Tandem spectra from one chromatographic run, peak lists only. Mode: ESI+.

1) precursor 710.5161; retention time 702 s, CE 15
(384.1423, 145); (439.1997, 199); (440.2057, 393); (495.2640, 499); (496.2670, 978); (497.2697, 221); (551.3233, 151); (552.3291, 684); (553.3339, 138); (607.3881, 142); (608.3921, 659); (609.3974, 185); (664.4552, 999); (665.4559, 307)

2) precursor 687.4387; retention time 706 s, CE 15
(145.0874, 27); (427.2582, 33); (479.2756, 25); (514.3063, 70); (521.7064, 26); (529.0593, 27); (560.3398, 52); (578.0908, 49); (584.3660, 33); (586.3691, 27); (599.6279, 26); (659.8791, 33); (668.2873, 31); (687.4391, 999)

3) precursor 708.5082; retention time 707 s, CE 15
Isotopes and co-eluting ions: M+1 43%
(327.0786, 99); (383.1402, 228); (439.2016, 455); (440.2043, 133); (495.2638, 999); (496.2667, 345); (551.3260, 570); (552.3293, 224); (607.3886, 536); (608.3911, 235); (663.4507, 699); (664.4542, 327); (665.4568, 101); (708.5084, 108)

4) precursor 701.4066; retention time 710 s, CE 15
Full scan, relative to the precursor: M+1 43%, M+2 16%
(324.9932, 31); (446.2864, 32); (474.9040, 26); (495.2677, 40); (495.8275, 27); (515.6538, 32); (519.5635, 32); (527.4026, 26); (567.3387, 26); (644.7454, 37); (646.6497, 31); (648.9763, 31); (690.0947, 36); (701.4062, 999)

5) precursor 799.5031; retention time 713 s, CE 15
(184.0747, 175); (431.2581, 173); (562.8622, 166); (619.4554, 215); (648.2133, 173); (734.4545, 158); (768.2147, 164); (769.0381, 191); (773.1473, 158); (782.7342, 269); (784.3015, 283); (784.6957, 158); (789.3937, 189); (799.4934, 999)

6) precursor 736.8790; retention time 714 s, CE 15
(365.2201, 539); (431.9211, 460); (431.9407, 472); (457.9503, 436); (478.4923, 751); (496.5697, 533); (519.3235, 472); (537.8384, 600); (548.5760, 593); (577.3542, 484); (688.9235, 436); (709.9415, 527); (725.8666, 999); (736.8721, 478)

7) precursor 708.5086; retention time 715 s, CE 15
(383.1373, 164); (439.2018, 524); (440.2032, 139); (495.2630, 999); (496.2679, 230); (551.3250, 596); (552.3256, 130); (607.3881, 396); (607.3981, 162); (608.3856, 130); (663.4520, 642); (664.4534, 310); (665.4583, 140); (708.5114, 102)

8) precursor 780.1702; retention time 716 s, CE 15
(124.9991, 261); (184.0734, 999); (521.4611, 251); (553.8542, 229); (575.4993, 232); (598.4867, 282); (601.7807, 210); (622.5858, 181); (634.1507, 212); (665.4013, 159); (698.4362, 323); (728.7950, 239); (736.6062, 178); (758.2761, 188)

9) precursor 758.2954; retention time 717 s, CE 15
(86.0973, 89); (184.0727, 999); (185.0776, 76); (410.9250, 73); (447.4294, 102); (613.1869, 77); (637.0607, 124); (637.6924, 143); (650.4208, 71); (682.6194, 105); (689.2392, 70); (704.5284, 98); (707.2148, 87); (743.9865, 80)

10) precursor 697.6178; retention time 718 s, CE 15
(428.4979, 999); (536.1368, 695); (547.9410, 666); (569.0193, 784); (576.3559, 695); (577.3525, 695); (592.0290, 676); (598.3841, 588); (614.3846, 578); (616.7102, 686); (665.4088, 764); (680.7436, 597); (689.4291, 637); (689.5924, 950)

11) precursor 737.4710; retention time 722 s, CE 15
(67.0563, 165); (229.1268, 123); (369.7130, 154); (413.2961, 210); (417.2552, 135); (534.3212, 140); (550.0764, 136); (590.9438, 145); (658.3458, 181); (681.9120, 165); (693.0973, 167); (728.9432, 201); (735.6539, 125); (737.4686, 999)

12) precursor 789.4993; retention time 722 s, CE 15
(184.0727, 999); (187.1125, 305); (446.2770, 339); (496.6969, 593); (504.3020, 322); (517.9860, 305); (650.7309, 335); (671.0096, 541); (690.8442, 533); (695.0924, 339); (703.9138, 309); (783.4930, 378); (787.8862, 357); (789.4949, 921)

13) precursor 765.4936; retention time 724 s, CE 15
(89.0585, 797); (471.2433, 544); (588.0272, 876); (624.8827, 506); (628.5984, 500); (635.3895, 608); (698.8373, 648); (708.4471, 648); (729.2651, 493); (748.6300, 999); (748.7292, 584); (751.5005, 797); (754.7455, 830); (763.9011, 694)

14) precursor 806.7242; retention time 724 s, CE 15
(86.0957, 195); (184.0739, 999); (331.2080, 141); (574.8560, 293); (614.7953, 196); (624.4912, 139); (634.3741, 156); (736.4340, 175); (750.7657, 177); (779.4856, 146); (785.2202, 189); (785.8143, 153); (795.1285, 144); (804.6921, 184)

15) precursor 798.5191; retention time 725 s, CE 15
(184.0741, 999); (453.1217, 306); (526.8419, 265); (607.7651, 270); (664.4147, 265); (704.4425, 282); (715.4877, 232); (717.4255, 262); (720.4398, 297); (734.9467, 373); (739.4816, 449); (767.1575, 276); (789.1568, 253); (790.2747, 265)

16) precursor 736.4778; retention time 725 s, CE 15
(306.1972, 683); (427.2635, 451); (535.6382, 445); (539.8338, 838); (566.3513, 509); (592.1266, 812); (666.0724, 496); (696.8683, 451); (715.1957, 438); (720.0496, 999); (720.4037, 432); (720.8422, 638); (730.4532, 522); (730.6473, 696)

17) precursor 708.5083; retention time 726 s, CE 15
(324.8564, 208); (439.2039, 574); (495.2648, 999); (496.2648, 212); (534.0739, 244); (551.3175, 218); (551.3293, 251); (552.3271, 275); (559.3580, 217); (607.3837, 640); (608.3899, 274); (663.4539, 559); (664.4619, 243); (697.6391, 378)

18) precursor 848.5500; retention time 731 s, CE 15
(184.0701, 143); (599.5011, 140); (729.4448, 94); (768.8162, 97); (782.5540, 127); (782.5681, 184); (783.5527, 96); (789.4637, 179); (789.4830, 218); (790.4757, 352); (790.5002, 135); (791.4924, 151); (844.0397, 95); (848.5461, 999)

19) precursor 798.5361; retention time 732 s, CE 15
(617.4048, 166); (721.7694, 145); (738.5017, 164); (739.4639, 999); (740.4692, 178); (741.2128, 157); (741.4595, 161); (755.3523, 213); (755.4142, 158); (777.9102, 192); (778.3840, 189); (786.9536, 162); (792.2200, 141); (798.5375, 990)

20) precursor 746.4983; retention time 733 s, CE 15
(94.0704, 257); (184.0723, 999); (391.7703, 238); (443.2598, 235); (485.2752, 246); (563.1370, 288); (587.3505, 601); (600.7790, 250); (720.2656, 446); (724.9308, 246); (726.7959, 306); (730.0538, 250); (738.9573, 291); (741.1122, 340)

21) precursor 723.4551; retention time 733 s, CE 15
(474.8876, 310); (587.1518, 317); (596.3557, 270); (597.0383, 242); (621.7516, 285); (629.3995, 246); (638.6992, 306); (658.4127, 367); (670.7224, 299); (684.4278, 345); (685.4452, 285); (694.4279, 417); (702.4565, 345); (723.4496, 999)

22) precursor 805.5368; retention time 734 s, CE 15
(184.0739, 999); (461.7808, 82); (504.0989, 82); (522.5716, 100); (522.8397, 78); (580.9595, 98); (588.0442, 74); (596.0179, 88); (613.3768, 121); (625.5178, 76); (732.1080, 110); (749.5043, 100); (765.8461, 95); (782.5591, 114)

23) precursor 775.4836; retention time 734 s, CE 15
(456.2737, 711); (493.8861, 804); (563.6713, 586); (600.6155, 523); (632.3797, 555); (664.7682, 555); (693.4521, 617); (707.2573, 570); (725.9517, 648); (744.4766, 578); (746.3912, 687); (763.4789, 609); (764.7940, 797); (775.4720, 999)

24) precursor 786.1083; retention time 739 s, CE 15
(86.0962, 97); (125.0006, 82); (184.0731, 999); (185.0806, 39); (186.0737, 22); (399.9022, 24); (628.7468, 21); (634.4201, 27); (653.7565, 21); (683.1094, 22); (686.1844, 30)

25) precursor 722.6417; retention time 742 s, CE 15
(145.1235, 546); (165.0457, 470); (329.2016, 461); (469.2760, 726); (485.2856, 504); (538.6656, 572); (586.8617, 658); (598.8000, 803); (599.5013, 999); (664.6274, 461); (673.1546, 470); (687.6686, 581); (696.4043, 871); (703.1190, 743)

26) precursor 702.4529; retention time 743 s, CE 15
(184.0750, 495); (211.8034, 639); (237.1579, 522); (396.7228, 558); (487.6853, 747); (582.5843, 999); (584.3641, 495); (584.8693, 729); (602.8789, 612); (603.8596, 909); (622.1115, 684); (631.7324, 585); (678.6767, 684); (680.2835, 729)

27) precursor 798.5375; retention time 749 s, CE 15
(162.9558, 65); (184.0725, 221); (548.3356, 62); (614.6205, 62); (615.4778, 56); (653.7316, 64); (700.6145, 54); (739.4642, 862); (740.4535, 105); (740.4694, 267); (741.4724, 147); (796.7020, 52); (798.5328, 999); (798.5487, 621)

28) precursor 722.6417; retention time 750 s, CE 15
(69.9392, 381); (146.9837, 336); (459.1063, 331); (504.8175, 286); (507.7153, 509); (593.0194, 304); (599.5040, 999); (603.1427, 309); (612.7653, 495); (644.3846, 291); (672.6782, 318); (706.1049, 354); (708.9144, 336); (712.0052, 304)

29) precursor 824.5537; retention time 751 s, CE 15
(184.0724, 109); (373.2256, 74); (497.8258, 81); (645.4836, 63); (703.6566, 103); (708.6198, 68); (732.4623, 69); (738.7041, 56); (765.4790, 600); (766.4831, 315); (767.4853, 169); (812.2868, 64); (813.1682, 81); (824.5510, 999)

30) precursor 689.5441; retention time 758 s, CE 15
(463.2857, 19); (478.7163, 29); (482.3046, 23); (505.2953, 22); (563.6631, 21); (569.6810, 22); (594.8441, 21); (605.0099, 36); (615.3868, 23); (618.4212, 20); (636.6231, 28); (640.6932, 22); (651.3994, 21); (689.5434, 999)

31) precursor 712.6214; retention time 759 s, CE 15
(191.1235, 746); (215.1429, 999); (415.2755, 816); (424.2498, 788); (427.2684, 872); (518.3278, 732); (523.9742, 915); (556.1002, 985); (581.8935, 943); (613.6011, 746); (616.3602, 788); (623.7183, 774); (680.4193, 830); (689.4521, 900)

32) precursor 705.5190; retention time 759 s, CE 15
(133.0846, 389); (184.0749, 253); (348.9501, 280); (357.2259, 348); (383.1424, 294); (452.2717, 420); (493.2961, 276); (534.3162, 330); (548.3373, 294); (663.4523, 274); (679.0944, 244); (688.1840, 443); (705.5110, 999); (705.5289, 693)

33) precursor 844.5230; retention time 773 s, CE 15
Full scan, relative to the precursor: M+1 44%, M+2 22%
(539.7206, 33); (600.0273, 35); (623.4959, 29); (658.2221, 31); (661.4538, 62); (662.4622, 40); (753.3069, 28); (785.4505, 506); (786.4518, 342); (787.4528, 94); (788.4587, 43); (813.8446, 39); (826.8676, 29); (844.5195, 999)

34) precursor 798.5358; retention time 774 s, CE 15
(184.0754, 249); (423.7654, 57); (455.2604, 83); (572.7404, 64); (577.5117, 62); (603.3188, 60); (619.0490, 55); (663.3911, 90); (716.0323, 55); (739.4522, 356); (739.4724, 269); (740.4708, 283); (741.4561, 59); (798.5344, 999)

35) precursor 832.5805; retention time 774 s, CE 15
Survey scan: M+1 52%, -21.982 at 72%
(86.0962, 131); (125.0015, 94); (184.0733, 999); (185.0796, 86); (553.9827, 28); (649.5121, 52); (649.5219, 30); (650.5152, 27); (654.7955, 53); (683.2098, 29); (707.4498, 29); (771.9786, 34); (775.5170, 29); (832.5790, 525)

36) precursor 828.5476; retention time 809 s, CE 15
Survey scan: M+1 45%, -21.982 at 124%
(86.0954, 147); (184.0721, 712); (184.0780, 147); (623.4974, 157); (642.7924, 176); (645.4763, 462); (645.4916, 420); (646.4826, 237); (647.4866, 155); (747.6429, 150); (757.6367, 149); (769.4733, 411); (770.4816, 264); (828.5438, 999)

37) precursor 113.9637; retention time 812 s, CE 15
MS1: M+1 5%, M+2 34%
(62.4019, 999); (81.9372, 895); (113.9658, 818)

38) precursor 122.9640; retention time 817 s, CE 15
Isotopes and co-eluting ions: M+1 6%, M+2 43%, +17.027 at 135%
(79.0166, 999); (84.9602, 636); (87.9039, 542)

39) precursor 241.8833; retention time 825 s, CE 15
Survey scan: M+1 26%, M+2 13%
(59.9943, 392); (72.9347, 585); (72.9383, 424); (98.0966, 451); (116.9994, 510); (130.9677, 981); (154.8985, 549); (158.8817, 999); (167.9411, 530); (173.8689, 432); (180.8683, 412); (204.8271, 667); (216.8354, 432); (222.8399, 490)

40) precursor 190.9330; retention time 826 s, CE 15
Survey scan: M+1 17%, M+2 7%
(72.9355, 621); (87.0056, 432); (91.9582, 783); (107.9080, 486); (109.9713, 999); (110.0076, 513); (111.9677, 810); (112.9672, 513); (131.9310, 540); (134.9057, 486); (134.9540, 756); (135.0429, 999); (152.9007, 513); (158.9519, 486)

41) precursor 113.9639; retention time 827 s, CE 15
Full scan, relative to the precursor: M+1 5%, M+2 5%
(57.8892, 305); (67.8908, 279); (78.0598, 999); (109.8820, 410); (113.9619, 246)

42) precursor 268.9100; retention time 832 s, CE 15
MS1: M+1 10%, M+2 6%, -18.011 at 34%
(105.0675, 999); (132.9027, 378); (141.1883, 500); (148.9216, 697); (156.8900, 552); (158.8862, 592); (168.8714, 776); (169.8642, 618); (182.9431, 408); (187.8816, 447); (207.8249, 421); (209.2500, 434); (225.8721, 526); (228.8876, 434)

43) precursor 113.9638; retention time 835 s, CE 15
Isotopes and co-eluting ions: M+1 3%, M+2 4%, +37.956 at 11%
(56.9023, 999); (59.0681, 319); (69.9527, 319); (73.9390, 340); (78.9558, 445); (105.8744, 383)

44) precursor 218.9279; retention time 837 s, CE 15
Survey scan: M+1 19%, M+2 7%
(96.9594, 298); (122.9481, 159); (124.9576, 234); (132.9039, 638); (133.9112, 595); (138.9632, 999); (143.0720, 425); (148.9035, 159); (151.9214, 478); (170.8882, 276); (188.0393, 234); (196.2164, 372); (204.0832, 276); (205.0852, 255)

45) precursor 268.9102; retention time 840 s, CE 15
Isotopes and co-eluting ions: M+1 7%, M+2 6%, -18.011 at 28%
(136.0683, 507); (143.8553, 522); (148.9227, 567); (149.9128, 999); (152.8763, 581); (153.9212, 447); (155.8668, 686); (172.8628, 447); (172.8675, 567); (178.9026, 671); (196.9056, 447); (209.8733, 432); (222.9996, 432); (225.1541, 895)

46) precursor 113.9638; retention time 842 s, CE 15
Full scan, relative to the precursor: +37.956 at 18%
(58.0983, 357); (61.2362, 333); (63.7259, 452); (72.5445, 357); (74.0615, 357); (77.4994, 428); (81.9749, 397); (85.7214, 714); (87.7974, 500); (96.1958, 333); (102.7047, 595); (104.1120, 619); (108.5778, 999)

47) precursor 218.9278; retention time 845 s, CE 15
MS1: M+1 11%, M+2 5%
(55.9354, 454); (94.0399, 374); (132.9032, 748); (133.9105, 913); (136.0199, 419); (136.9885, 269); (138.9638, 374); (150.9180, 628); (151.9202, 999); (166.1638, 299); (176.9012, 389); (179.9893, 314); (203.0797, 314); (210.9142, 419)

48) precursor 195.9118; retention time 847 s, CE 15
(55.9368, 254); (84.9619, 260); (88.9953, 264); (89.9420, 669); (111.0695, 368); (111.8917, 377); (113.9643, 999); (115.0526, 302); (120.9542, 424); (122.9488, 462); (126.9185, 377); (147.8694, 339); (154.1556, 264); (169.0714, 443)

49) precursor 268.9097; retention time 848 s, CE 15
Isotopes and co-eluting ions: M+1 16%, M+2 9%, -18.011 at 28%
(144.0457, 716); (149.9061, 698); (155.8621, 942); (187.8763, 603); (190.8696, 999); (192.8696, 698); (195.8409, 603); (196.8777, 923); (200.8599, 698); (204.8349, 773); (207.8702, 735); (210.8809, 811); (211.8788, 811); (267.1190, 622)

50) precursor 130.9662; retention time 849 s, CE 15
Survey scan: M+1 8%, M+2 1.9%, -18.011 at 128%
(116.0606, 999)

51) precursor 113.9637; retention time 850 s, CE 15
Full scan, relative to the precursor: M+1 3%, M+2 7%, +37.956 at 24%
(55.9633, 717); (72.9381, 384); (109.0456, 999); (112.0153, 487)

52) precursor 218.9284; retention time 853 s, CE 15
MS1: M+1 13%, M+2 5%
(61.9626, 194); (117.9492, 217); (130.9248, 225); (131.9182, 372); (133.9106, 999); (143.0733, 170); (148.9189, 232); (149.9261, 434); (150.0237, 170); (151.9264, 410); (156.0459, 217); (162.9353, 287); (189.0716, 209); (205.0917, 248)

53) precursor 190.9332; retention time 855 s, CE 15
(55.0440, 500); (83.0302, 285); (107.0572, 442); (122.9715, 271); (132.9035, 999); (138.9406, 385); (140.9059, 500); (150.9098, 392); (150.9152, 343); (151.9178, 285); (156.8914, 314); (158.9341, 771); (168.9254, 385); (168.9609, 485)

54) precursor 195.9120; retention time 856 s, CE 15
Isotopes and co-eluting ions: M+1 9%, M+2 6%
(72.9369, 999); (72.9402, 528); (93.9650, 353); (100.0512, 286); (113.9651, 278); (116.9665, 320); (117.9398, 320); (136.9313, 417); (156.9569, 252); (167.9185, 320); (176.8975, 739); (178.0637, 723)

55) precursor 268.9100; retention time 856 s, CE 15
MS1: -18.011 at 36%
(93.9768, 196); (112.8972, 173); (132.9001, 202); (133.9049, 149); (143.8581, 220); (156.8851, 161); (157.8607, 149); (177.8762, 274); (192.8815, 179); (210.8821, 999); (213.8880, 173); (224.8795, 321); (236.8681, 155); (241.1257, 220)

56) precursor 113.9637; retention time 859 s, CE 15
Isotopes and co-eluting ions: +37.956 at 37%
(50.4959, 797); (53.1072, 999); (62.0985, 623); (67.7680, 802); (72.9142, 910); (76.2494, 638); (80.1813, 722); (83.9035, 748); (96.2012, 916); (98.3243, 832); (98.4175, 805); (103.4274, 666); (104.3247, 666); (112.2752, 610)

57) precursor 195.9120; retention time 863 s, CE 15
(90.0894, 610); (113.9625, 999); (120.9527, 869); (122.9540, 827); (133.1720, 566); (134.0932, 805); (134.9422, 675); (138.9593, 566); (142.9073, 653); (145.1296, 566); (147.0961, 914); (156.9724, 610); (169.1126, 849); (184.0341, 610)

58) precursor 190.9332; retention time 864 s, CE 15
(72.9376, 146); (104.9598, 174); (107.0504, 201); (132.9010, 332); (132.9049, 999); (133.9009, 266); (135.0430, 440); (150.9101, 222); (150.9159, 568); (156.0416, 137); (166.9295, 201); (168.9273, 430); (176.8999, 146); (186.2244, 348)

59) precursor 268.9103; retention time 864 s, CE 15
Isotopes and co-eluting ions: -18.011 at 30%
(132.9009, 392); (155.8568, 999); (167.8592, 494); (173.8690, 383); (187.8307, 507); (187.8772, 482); (192.8825, 451); (198.8757, 544); (210.8752, 546); (210.8808, 852); (210.8873, 579); (223.8411, 457); (228.8905, 606); (240.9571, 470)

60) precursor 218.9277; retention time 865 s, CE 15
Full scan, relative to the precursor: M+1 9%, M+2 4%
(96.9355, 310); (118.9222, 513); (131.9204, 648); (133.9134, 999); (134.9022, 513); (136.9300, 567); (149.9290, 269); (151.9250, 797); (165.9027, 567); (168.0303, 459); (169.9355, 322); (200.8476, 418); (216.0768, 432); (217.0862, 310)

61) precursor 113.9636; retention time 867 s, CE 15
(83.9092, 568); (89.0407, 495); (96.8889, 340); (96.9622, 999); (105.0466, 340)

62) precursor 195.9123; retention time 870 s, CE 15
(53.9801, 500); (106.8958, 788); (110.9413, 884); (111.9755, 519); (116.8459, 480); (116.9355, 500); (120.9573, 653); (132.9036, 999); (133.0660, 423); (133.9091, 500); (150.9127, 749); (158.8074, 557); (182.0796, 500); (192.1021, 615)

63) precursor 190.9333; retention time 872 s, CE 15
(72.9391, 205); (115.9654, 205); (130.9110, 219); (132.9028, 999); (134.9057, 260); (150.9117, 287); (150.9180, 383)

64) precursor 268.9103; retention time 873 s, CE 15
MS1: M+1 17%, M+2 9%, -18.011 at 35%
(72.9387, 324); (140.8651, 263); (140.8751, 281); (143.8580, 254); (149.9057, 227); (158.8818, 336); (169.9250, 300); (172.8595, 372); (176.8796, 354); (185.8857, 236); (187.9008, 572); (210.8797, 999); (234.9507, 263); (251.8641, 318)

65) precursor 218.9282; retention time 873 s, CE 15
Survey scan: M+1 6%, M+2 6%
(82.9813, 245); (118.9222, 198); (130.9114, 198); (133.9099, 562); (133.9150, 446); (140.9570, 499); (142.1148, 207); (150.9143, 546); (151.9213, 999); (151.9263, 491); (168.9295, 377); (183.9095, 235); (205.9092, 584); (210.2495, 301)

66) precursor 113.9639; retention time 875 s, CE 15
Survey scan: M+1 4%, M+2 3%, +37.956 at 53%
(54.5855, 335); (74.5788, 999); (92.4932, 599)

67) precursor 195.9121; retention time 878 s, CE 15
(53.9768, 344); (73.0916, 599); (83.9155, 465); (104.1399, 999); (120.9518, 477); (125.9006, 344); (128.9231, 533); (132.9532, 444); (135.9028, 266); (149.9116, 355); (150.8989, 255); (166.8110, 400); (168.0151, 344); (175.0223, 289)

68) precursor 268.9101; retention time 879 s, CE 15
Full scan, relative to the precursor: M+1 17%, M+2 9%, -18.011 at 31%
(132.9015, 713); (139.8624, 856); (155.8580, 554); (155.8630, 999); (182.8646, 609); (185.8590, 576); (196.8811, 659); (205.8339, 576); (207.8708, 675); (210.1475, 576); (210.8828, 625); (229.8626, 642); (251.0148, 477); (251.8535, 905)

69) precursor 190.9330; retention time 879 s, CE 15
(100.9322, 150); (105.0698, 279); (108.8975, 375); (132.9008, 450); (132.9065, 999); (135.0445, 236); (150.9422, 418); (152.9052, 236); (152.9190, 161); (153.9298, 268); (161.9202, 332); (168.9212, 190); (168.9262, 527)

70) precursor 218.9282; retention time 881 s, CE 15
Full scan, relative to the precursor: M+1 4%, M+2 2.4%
(56.9661, 228); (98.9762, 350); (115.0567, 298); (118.8527, 202); (128.0647, 280); (132.9039, 298); (133.9107, 999); (135.9697, 184); (147.8913, 175); (150.9125, 333); (151.9235, 315); (169.9305, 350); (173.9337, 517); (204.0848, 263)

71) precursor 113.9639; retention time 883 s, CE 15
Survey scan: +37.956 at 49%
(67.0642, 913); (85.8867, 999); (85.9994, 400); (96.1155, 647); (109.0064, 542)

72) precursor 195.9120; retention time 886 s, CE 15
(51.9162, 682); (73.0858, 512); (77.8929, 585); (84.9598, 658); (93.8705, 536); (117.1247, 609); (118.9175, 755); (136.9313, 804); (138.9495, 536); (138.9641, 585); (163.1663, 536); (164.8260, 999); (172.1871, 487); (181.8013, 634)

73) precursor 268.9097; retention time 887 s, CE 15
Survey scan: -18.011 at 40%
(140.1650, 383); (149.8994, 418); (186.8311, 523); (190.8741, 709); (192.8694, 574); (192.8747, 355); (206.0158, 488); (210.8796, 964); (211.2083, 523); (224.8628, 623); (225.8195, 407); (228.8929, 999); (229.8863, 441); (231.9020, 441)

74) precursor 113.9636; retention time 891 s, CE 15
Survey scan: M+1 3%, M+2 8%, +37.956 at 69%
(62.0013, 298); (72.9189, 999); (78.0939, 404); (81.9341, 361); (103.9260, 701); (107.0400, 446)

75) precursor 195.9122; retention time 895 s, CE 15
(65.0465, 520); (99.8908, 999); (113.9642, 603); (120.9502, 541); (138.9633, 645); (143.8219, 416); (146.9916, 624); (151.0659, 916); (161.8680, 375); (162.9365, 395); (175.1004, 375); (179.1453, 500); (184.1460, 395); (185.1636, 354)

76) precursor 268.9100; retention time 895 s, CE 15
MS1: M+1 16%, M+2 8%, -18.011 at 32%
(104.1072, 299); (132.9050, 319); (139.0525, 233); (167.9157, 246); (186.8577, 206); (190.8737, 213); (209.2207, 260); (209.8480, 260); (209.9246, 239); (210.8755, 404); (210.8825, 999); (211.8791, 186); (228.8915, 299); (265.8073, 266)

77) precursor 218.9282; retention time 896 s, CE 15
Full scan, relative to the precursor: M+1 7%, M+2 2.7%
(71.9803, 430); (118.9173, 494); (124.9526, 413); (132.9034, 999); (133.9103, 617); (148.0777, 500); (150.9157, 739); (150.9313, 428); (162.1350, 478); (171.0459, 717); (172.9255, 434); (191.8642, 565); (195.8704, 565); (202.0758, 608)

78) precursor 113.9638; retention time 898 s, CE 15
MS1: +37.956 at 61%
(69.9746, 441); (89.0296, 735); (91.0311, 999); (91.8737, 823); (92.9105, 470); (106.0477, 588)

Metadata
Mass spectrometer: Waters SYNAPT G2-S
